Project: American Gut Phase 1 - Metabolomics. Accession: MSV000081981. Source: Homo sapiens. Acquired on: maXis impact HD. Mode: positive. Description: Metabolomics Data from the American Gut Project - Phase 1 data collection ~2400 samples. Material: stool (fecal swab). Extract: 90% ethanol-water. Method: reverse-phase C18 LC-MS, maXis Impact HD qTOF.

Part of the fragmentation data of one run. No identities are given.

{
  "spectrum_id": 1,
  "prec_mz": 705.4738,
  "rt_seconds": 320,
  "x": [133.0997,147.1178,171.1176,175.1463,203.1800,215.1800,221.1527,229.1597,263.2007,339.2697,355.2625,356.2557,357.1512,357.2791,358.2794,373.2713,375.2869,394.3086,406.1604,611.3027,670.8628,703.4249],
  "height": [8,7,6,13,8,13,7,6,6,7,14,6,13,100,20,7,10,6,6,6,7,7]
}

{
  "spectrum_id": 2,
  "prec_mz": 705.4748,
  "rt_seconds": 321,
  "x": [133.1026,161.1318,204.1864,221.1463,237.1883,243.2103,261.1855,337.2540,338.2559,339.2772,355.2618,356.2667,357.1445,357.2781,358.1494,358.2822,359.2916,371.1589,373.2739,374.2867,375.2930,464.2644],
  "height": [6,6,5,5,5,7,5,17,5,8,41,11,14,100,7,30,5,6,39,6,11,5]
}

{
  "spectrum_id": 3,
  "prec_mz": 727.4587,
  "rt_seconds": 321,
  "x": [133.0875,189.1347,255.1901,285.1751,323.2434,359.2892,371.1620,413.2226,413.2661,414.2736,415.2834,416.2826,433.2886,475.2949,503.2125,665.3099,667.2811,668.3084,691.4891,703.3185,724.3290,725.3360],
  "height": [7,6,10,6,6,5,10,7,100,32,71,10,11,5,7,7,7,7,5,5,8,26]
}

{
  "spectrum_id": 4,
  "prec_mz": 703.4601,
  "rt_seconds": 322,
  "x": [137.0956,159.1170,189.1613,213.1621,223.1512,231.1763,233.7321,247.1701,283.2023,337.2530,338.2513,355.2640,356.2634,357.1455,357.2793,358.2822,371.1620,373.2762,374.2776,405.1649],
  "height": [4,11,5,7,5,5,4,8,5,24,10,100,25,7,26,13,12,97,24,5]
}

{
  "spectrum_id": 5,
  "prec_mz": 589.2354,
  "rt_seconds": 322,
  "x": [89.0576,122.0601,185.0779,199.1705,204.0745,219.1336,235.7958,237.1107,247.1080,261.1722,297.1608,323.1315,324.1417,329.1577,348.1911,454.1909,459.1738,480.1895,509.3188,513.2648,587.3841,589.2327],
  "height": [10,14,7,6,6,7,7,6,8,6,8,7,6,12,8,8,19,8,7,12,7,100]
}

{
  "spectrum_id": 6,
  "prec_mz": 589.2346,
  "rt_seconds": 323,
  "x": [85.1100,118.0866,133.0688,161.1350,171.1395,185.0779,186.0765,199.1305,213.0704,231.1803,237.0613,273.1854,297.1787,349.1953,370.1346,424.2021,431.2266,453.2562,459.1768,465.2020,586.3878,589.2421],
  "height": [9,19,11,10,17,21,11,20,14,17,11,13,10,11,12,10,10,13,12,19,15,100]
}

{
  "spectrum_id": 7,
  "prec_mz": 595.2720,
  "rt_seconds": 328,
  "x": [87.0432,131.0903,135.1171,312.3405,323.2567,339.2543,341.1732,357.2037,357.2403,367.1306,377.1532,395.9773,437.2064,451.2402,459.2901,465.2745,515.2848,535.2455,543.3494,552.7668,592.3165,595.2784],
  "height": [7,13,13,9,7,11,7,8,7,7,8,7,7,8,8,8,8,12,9,8,11,100]
}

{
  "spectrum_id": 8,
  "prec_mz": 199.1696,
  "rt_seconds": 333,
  "x": [88.0749,94.0672,109.0993,145.0994,153.9640,169.1585,176.9750,199.1705],
  "height": [4,2,3,2,3,2,1,100]
}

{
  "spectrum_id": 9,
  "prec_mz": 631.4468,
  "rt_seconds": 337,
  "x": [89.0584,133.0842,199.1697,200.1745,613.4188,631.4483],
  "height": [8,7,100,13,13,11]
}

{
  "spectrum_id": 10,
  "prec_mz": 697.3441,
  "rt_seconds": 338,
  "x": [83.0495,117.0896,123.1141,188.1049,189.0429,197.0270,199.1706,227.1968,237.1844,261.1531,292.8447,306.1557,371.1160,371.1624,372.1651,435.1610,514.3850,693.4090,694.4053,695.4008,695.4608,697.3506],
  "height": [5,5,5,5,5,5,27,5,5,5,6,5,5,100,8,5,6,12,25,25,12,17]
}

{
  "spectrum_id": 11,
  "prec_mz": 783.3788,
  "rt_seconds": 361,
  "x": [177.1139,187.1508,197.1431,203.1146,221.1347,254.1414,293.2095,407.2647,483.2747,543.2800,603.3173,663.3333,721.3773,722.3887,723.3734,724.3602,744.9986,779.3753,779.4350,781.3929,781.4860,783.3731],
  "height": [18,20,11,10,13,10,10,13,21,12,16,13,27,20,28,26,13,28,14,100,11,90]
}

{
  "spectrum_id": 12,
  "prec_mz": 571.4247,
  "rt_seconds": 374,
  "x": [89.0597,133.0862,227.2015,228.2046,553.3949,554.3978,571.4252],
  "height": [4,5,100,15,23,7,14]
}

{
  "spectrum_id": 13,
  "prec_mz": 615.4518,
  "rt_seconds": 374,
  "x": [89.0598,133.0863,227.2013,228.2043,597.4212,598.4256,615.4513],
  "height": [4,6,100,16,14,5,16]
}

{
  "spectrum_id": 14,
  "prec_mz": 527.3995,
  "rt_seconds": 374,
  "x": [227.2013,228.2048,509.3693,510.3710,527.3983],
  "height": [100,17,18,6,5]
}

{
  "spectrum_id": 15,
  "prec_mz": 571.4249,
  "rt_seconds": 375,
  "x": [133.0860,227.2014,228.2050,553.3945,554.3987,571.4241],
  "height": [4,100,15,15,5,9]
}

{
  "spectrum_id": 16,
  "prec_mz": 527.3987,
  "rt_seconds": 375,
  "x": [227.2016,228.2051,509.3691,510.3725,527.3992],
  "height": [100,16,18,6,6]
}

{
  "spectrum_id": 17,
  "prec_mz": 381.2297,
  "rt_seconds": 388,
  "x": [80.9472,81.0709,107.0861,109.1008,123.1156,133.0880,175.1136,179.1796,195.1202,197.0764,209.0772,213.1678,224.0950,247.1138,262.1265,286.2599,299.2215,321.2215,341.1910,379.1299,379.2488,381.2248],
  "height": [8,7,9,8,9,6,12,11,13,6,6,8,7,11,7,6,8,17,6,6,15,100]
}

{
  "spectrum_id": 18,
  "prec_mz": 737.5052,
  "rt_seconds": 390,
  "x": [89.0595,133.1005,144.0772,160.1272,177.1236,221.1406,290.8477,333.8791,507.3023,557.2948,557.9828,617.3315,619.3587,676.7393,677.3519,678.3457,728.0273,734.4309,735.3699,735.4180,735.4661,737.5063],
  "height": [9,7,7,7,8,7,7,7,7,7,7,16,7,7,15,8,7,8,16,9,14,100]
}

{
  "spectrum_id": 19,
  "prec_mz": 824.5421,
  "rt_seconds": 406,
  "x": [255.2351,256.2331,257.2364,595.3276,596.3394,820.5871,824.5424],
  "height": [2,1,1,3,2,2,100]
}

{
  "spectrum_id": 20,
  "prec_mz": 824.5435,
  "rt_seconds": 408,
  "x": [255.2319,256.2341,595.3314,820.5828,821.5880,824.5439],
  "height": [2,3,2,3,1,100]
}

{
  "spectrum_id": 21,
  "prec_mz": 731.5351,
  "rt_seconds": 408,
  "x": [89.0598,133.0870,255.2331,256.2368,713.5072,731.5356],
  "height": [5,7,100,16,9,22]
}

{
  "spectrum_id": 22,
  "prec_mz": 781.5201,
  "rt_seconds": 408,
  "x": [779.5128,781.5215],
  "height": [100,10]
}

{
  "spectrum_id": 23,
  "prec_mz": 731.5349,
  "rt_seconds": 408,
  "x": [89.0601,133.0857,255.2324,256.2355,713.5048,731.5347],
  "height": [5,7,100,16,11,32]
}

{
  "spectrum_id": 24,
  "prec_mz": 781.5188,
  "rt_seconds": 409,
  "x": [779.5139,781.5200],
  "height": [100,10]
}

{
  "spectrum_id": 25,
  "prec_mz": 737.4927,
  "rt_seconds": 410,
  "x": [735.4875,737.4943],
  "height": [100,12]
}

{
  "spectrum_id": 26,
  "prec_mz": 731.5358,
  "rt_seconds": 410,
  "x": [89.0607,133.0855,255.2324,256.2362,713.5006,714.5089,731.5320],
  "height": [4,6,100,19,8,4,24]
}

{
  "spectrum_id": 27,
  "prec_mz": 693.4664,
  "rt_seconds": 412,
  "x": [691.4615,693.4681],
  "height": [100,10]
}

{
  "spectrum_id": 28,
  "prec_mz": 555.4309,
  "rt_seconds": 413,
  "x": [255.2329,256.2357,537.4017,538.4026,555.4307],
  "height": [100,18,19,4,7]
}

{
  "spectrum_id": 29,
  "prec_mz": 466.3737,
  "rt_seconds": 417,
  "x": [255.2331,256.2363,449.3476,466.3736],
  "height": [100,17,16,4]
}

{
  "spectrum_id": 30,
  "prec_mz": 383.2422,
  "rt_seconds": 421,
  "x": [83.0461,100.0759,118.0854,127.1115,145.0486,165.0917,172.0605,175.0929,241.1607,351.3917,381.2150,383.2379],
  "height": [9,10,10,12,9,10,6,9,6,17,9,100]
}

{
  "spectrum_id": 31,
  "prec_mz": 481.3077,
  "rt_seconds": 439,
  "x": [89.0607,125.1343,133.0847,175.0917,177.1107,283.2636,284.2701,285.2718,479.3400,481.3092],
  "height": [10,3,10,4,8,80,15,4,4,100]
}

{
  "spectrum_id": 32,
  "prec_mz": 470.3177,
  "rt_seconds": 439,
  "x": [89.0589,95.0804,99.1157,101.0236,109.0969,166.0907,175.1295,184.1747,192.1461,192.1828,206.2177,222.2390,229.0458,239.2335,283.2635,284.2617,307.2695,338.6827,377.2253,467.5423,468.2881,470.3141],
  "height": [8,4,5,4,4,5,4,5,4,4,5,6,5,5,100,10,8,4,4,5,5,11]
}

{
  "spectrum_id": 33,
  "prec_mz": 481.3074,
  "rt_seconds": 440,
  "x": [89.0602,133.0869,177.1097,221.1392,232.1292,283.2659,284.2643,479.3232,481.3099],
  "height": [5,12,2,2,2,47,9,2,100]
}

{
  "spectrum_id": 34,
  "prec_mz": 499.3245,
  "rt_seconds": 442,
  "x": [87.0416,121.1005,124.0819,165.1590,167.1464,177.1695,219.1770,227.1684,238.1543,283.2585,289.0717,301.2981,317.2873,377.2280,405.1315,441.3180,457.3394,496.3226,496.3509,496.8148,497.3910,499.3255],
  "height": [6,6,7,6,5,5,6,7,5,5,6,9,8,7,19,12,13,7,9,5,5,100]
}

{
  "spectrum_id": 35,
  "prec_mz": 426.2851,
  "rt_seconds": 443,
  "x": [85.1027,87.0419,109.0998,131.0686,163.1091,220.2096,222.1423,239.2398,258.0657,267.1071,283.2274,283.2654,284.2654,323.3122,368.3244,424.1636,424.4776],
  "height": [34,23,26,24,27,21,21,37,35,24,22,100,33,20,17,23,14]
}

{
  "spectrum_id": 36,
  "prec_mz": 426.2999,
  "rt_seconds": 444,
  "x": [83.0847,85.0999,110.1042,113.1302,151.0981,161.1000,217.1639,221.2298,227.1756,240.2350,283.2629,284.2764,303.3066,308.2595,321.2238,322.3152,323.3150,331.2633,335.2439,362.0621,367.3170,424.4925],
  "height": [69,55,58,44,62,38,40,40,45,40,73,100,53,69,44,62,45,31,40,33,31,33]
}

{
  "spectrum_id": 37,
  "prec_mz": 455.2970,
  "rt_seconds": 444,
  "x": [94.0785,98.9804,135.0798,141.1696,166.0862,178.9398,189.0556,201.1631,201.9359,201.9588,221.1806,255.2401,284.2452,289.0206,300.2016,367.1859,380.3744,395.7147,407.1838,452.8006,453.3327,455.2985],
  "height": [10,17,7,12,9,10,8,12,8,9,7,7,9,18,6,9,10,9,7,7,11,100]
}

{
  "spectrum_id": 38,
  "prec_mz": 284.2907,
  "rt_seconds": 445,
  "x": [85.1003,101.0588,185.1511,193.2047,247.2499,260.8934],
  "height": [100,62,71,62,52,48]
}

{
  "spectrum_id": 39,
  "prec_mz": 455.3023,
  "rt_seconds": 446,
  "x": [87.0416,120.0815,123.1192,133.0831,133.0981,137.1348,239.2384,281.1041,309.2874,315.9991,453.3138,455.2981],
  "height": [6,14,8,7,7,7,6,6,8,5,9,100]
}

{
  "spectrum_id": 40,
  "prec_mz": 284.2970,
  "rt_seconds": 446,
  "x": [83.0854,101.0571,133.0824,165.1666,175.1458,227.1564,236.8749,241.8693,242.2393,254.9003,284.2986],
  "height": [11,14,15,15,15,14,8,11,9,16,100]
}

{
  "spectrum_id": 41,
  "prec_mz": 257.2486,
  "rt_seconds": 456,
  "x": [81.0636,83.0825,85.0988,89.0639,90.0611,97.0662,97.1049,103.0697,109.1065,111.1146,112.0757,121.0886,125.0957,133.0851,135.1170,160.1390,173.1610,187.1760,196.1924,239.1407,255.2280,257.2500],
  "height": [8,5,14,15,6,6,11,6,7,6,6,7,8,7,8,7,7,6,6,6,7,100]
}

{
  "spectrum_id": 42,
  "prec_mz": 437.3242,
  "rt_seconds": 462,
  "x": [98.9842,116.9940,155.1519,248.2120,267.1759,268.1745,437.3266],
  "height": [56,5,3,3,4,2,100]
}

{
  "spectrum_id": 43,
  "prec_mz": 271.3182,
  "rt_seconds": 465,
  "x": [85.1026,87.0489,145.0168,230.2552],
  "height": [100,60,51,94]
}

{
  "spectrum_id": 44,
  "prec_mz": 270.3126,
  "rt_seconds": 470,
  "x": [97.1011,224.0981,251.2034,270.3157],
  "height": [7,6,6,100]
}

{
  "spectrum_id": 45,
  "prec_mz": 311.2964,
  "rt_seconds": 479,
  "x": [99.0767,123.1202,187.1461,211.0707,271.2854,281.8960,293.2892,309.3255,311.2992],
  "height": [6,8,9,5,8,4,6,13,100]
}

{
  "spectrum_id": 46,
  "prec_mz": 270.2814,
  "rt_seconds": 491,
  "x": [85.1047,228.2370,252.2821,268.2953],
  "height": [100,49,77,39]
}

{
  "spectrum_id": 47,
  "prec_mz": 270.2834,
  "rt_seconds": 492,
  "x": [113.1335,207.1101,233.2236,270.2799],
  "height": [9,6,6,100]
}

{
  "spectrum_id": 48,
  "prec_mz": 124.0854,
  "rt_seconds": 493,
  "x": [84.9397,124.0868],
  "height": [7,100]
}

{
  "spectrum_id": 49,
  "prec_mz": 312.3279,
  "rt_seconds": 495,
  "x": [108.0574,109.1028,151.1168,173.1376,195.1013,215.1862,255.2163,271.2566,277.2206,312.3286],
  "height": [4,4,3,4,4,3,3,5,4,100]
}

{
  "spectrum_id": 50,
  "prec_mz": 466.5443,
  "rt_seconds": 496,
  "x": [81.0712,95.0857,135.0917,149.1332,152.0568,155.0995,173.1353,221.2285,245.2135,276.2357,290.1517,299.0583,300.0703,301.0580,305.1421,308.1538,323.2782,349.3376,405.2503,439.8592,459.3230,464.0071],
  "height": [92,92,89,62,100,76,59,70,46,62,97,59,84,46,54,43,70,89,51,51,57,49]
}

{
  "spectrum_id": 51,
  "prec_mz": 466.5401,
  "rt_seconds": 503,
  "x": [99.0824,109.1005,159.0057,189.1480,214.2631,227.0407,239.1488,242.2877,290.1352,297.0839,330.0797,336.2042,353.3352,375.0998,385.7368,464.0161,464.2714,466.5360],
  "height": [5,7,8,8,5,4,7,4,8,8,4,4,7,7,6,4,9,100]
}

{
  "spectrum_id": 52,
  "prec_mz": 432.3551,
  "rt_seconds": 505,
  "x": [98.9838,116.9940,151.0742,152.0855,161.0629,163.0784,164.0790,177.0908,191.1069,193.0870,195.9982,196.9812,197.0135,213.0144,229.0046,231.1844,267.1706,297.0945,314.0164,412.3633,415.3575,432.3603],
  "height": [100,24,11,6,5,7,7,5,46,5,5,7,6,5,9,5,7,5,7,5,5,18]
}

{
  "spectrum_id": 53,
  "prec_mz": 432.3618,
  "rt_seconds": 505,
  "x": [98.9842,116.9963,119.0905,135.0793,151.0753,152.0799,164.0834,189.0950,191.1060,432.3569],
  "height": [100,9,5,5,5,5,5,6,21,38]
}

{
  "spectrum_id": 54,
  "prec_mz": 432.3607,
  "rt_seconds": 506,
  "x": [98.9840,116.9958,151.0764,164.0905,164.9864,168.0835,191.1071,267.1803,311.3024,416.2542,432.3575],
  "height": [100,16,5,6,6,7,12,13,4,4,29]
}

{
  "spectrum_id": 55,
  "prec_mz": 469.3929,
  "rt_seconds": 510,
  "x": [98.9829,126.0183,158.0647,163.0992,187.1272,198.1939,214.2526,216.0904,230.2442,284.8045,294.3031,299.2535,305.0591,370.7054,430.3482,466.2930,466.5343,467.2562,467.3287,467.4944,467.5353,469.3872],
  "height": [5,5,8,5,5,6,7,4,4,5,4,7,4,7,5,5,46,9,20,6,41,100]
}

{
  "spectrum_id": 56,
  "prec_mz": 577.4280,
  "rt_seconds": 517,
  "x": [81.0324,88.0492,117.0921,123.1200,131.1009,133.0838,138.0523,175.1338,186.1261,212.1436,233.1889,233.2237,324.1450,339.3282,340.3363,433.3316,477.4049,558.4592,559.4652,560.4806,575.0246,575.3891],
  "height": [11,7,41,8,8,11,8,21,16,9,11,7,7,100,17,8,9,9,10,22,13,31]
}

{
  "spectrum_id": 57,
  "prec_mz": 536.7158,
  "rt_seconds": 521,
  "x": [81.0313,117.0942,137.1376,166.1272,175.1329,176.1410,186.1288,187.1245,195.8067,233.1740,244.1729,266.2364,281.2984,282.2776,285.0161,287.0124,294.1657,299.3033,371.2407,389.2540,429.2723,443.3835],
  "height": [25,30,10,9,23,9,9,14,9,17,12,13,19,100,12,9,9,23,10,10,12,10]
}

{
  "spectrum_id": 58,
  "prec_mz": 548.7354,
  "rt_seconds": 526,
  "x": [98.9827,101.0960,117.0895,137.1060,140.9552,146.1127,175.1337,176.1281,200.1694,221.1493,227.2001,233.1749,255.2292,256.2338,282.2881,291.2093,311.2957,494.2061,500.5635,529.4234,545.4249,546.4981],
  "height": [10,13,100,9,8,7,80,8,7,12,7,16,11,8,11,7,11,8,7,8,10,11]
}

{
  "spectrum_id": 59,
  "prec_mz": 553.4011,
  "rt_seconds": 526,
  "x": [81.0724,87.0463,123.1169,139.1495,146.1168,175.1351,176.1403,189.0968,215.8244,233.1698,244.1763,257.1931,283.2947,291.2189,306.0632,314.2935,447.3066,487.3310,505.1001,516.5120,551.3253,551.5049],
  "height": [69,88,93,51,69,100,69,48,43,66,72,55,49,48,43,43,49,63,46,49,67,94]
}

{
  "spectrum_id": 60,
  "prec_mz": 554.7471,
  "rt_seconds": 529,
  "x": [87.0443,99.0822,108.0870,117.0902,118.0926,146.1183,175.1368,177.1079,186.1244,204.1574,233.1801,234.1761,242.9338,244.1607,256.1671,273.1832,327.2068,331.2286,332.2221,349.2531,368.8927,552.4519],
  "height": [11,19,16,100,8,16,43,15,22,14,23,17,10,7,8,9,9,10,8,8,10,8]
}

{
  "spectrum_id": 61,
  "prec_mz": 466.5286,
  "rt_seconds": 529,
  "x": [99.0422,126.0222,143.0123,155.0153,165.0644,171.1347,180.9717,199.0951,225.0459,226.0428,227.2031,239.1561,267.1458,268.9723,355.0018,407.2228,419.2361,421.3305,423.3103,447.4574,464.4995,466.5293],
  "height": [4,6,4,7,6,4,5,3,4,5,4,5,4,6,4,7,5,6,5,4,6,100]
}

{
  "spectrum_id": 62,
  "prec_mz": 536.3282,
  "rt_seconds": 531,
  "x": [87.0355,117.0945,172.1297,189.1713,198.9098,199.9176,223.0381,236.0374,253.0458,259.0478,281.2975,282.2813,283.2838,284.2922,285.0101,299.3055,352.3458,365.1665,367.1775,371.1007,477.2913,536.3352],
  "height": [11,9,12,9,9,12,10,10,12,11,15,100,17,10,9,14,10,20,10,10,22,20]
}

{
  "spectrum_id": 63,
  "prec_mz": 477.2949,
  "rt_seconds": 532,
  "x": [85.1005,98.9824,108.0877,147.1136,149.0949,151.0813,177.0910,253.0410,267.1701,271.0560,296.2007,309.1013,311.2977,323.2189,365.1693,366.1735,421.2344,422.2341,435.3502,436.3709,475.2841,475.3802],
  "height": [13,100,9,10,8,7,9,17,17,14,9,10,9,7,29,9,13,11,20,9,10,8]
}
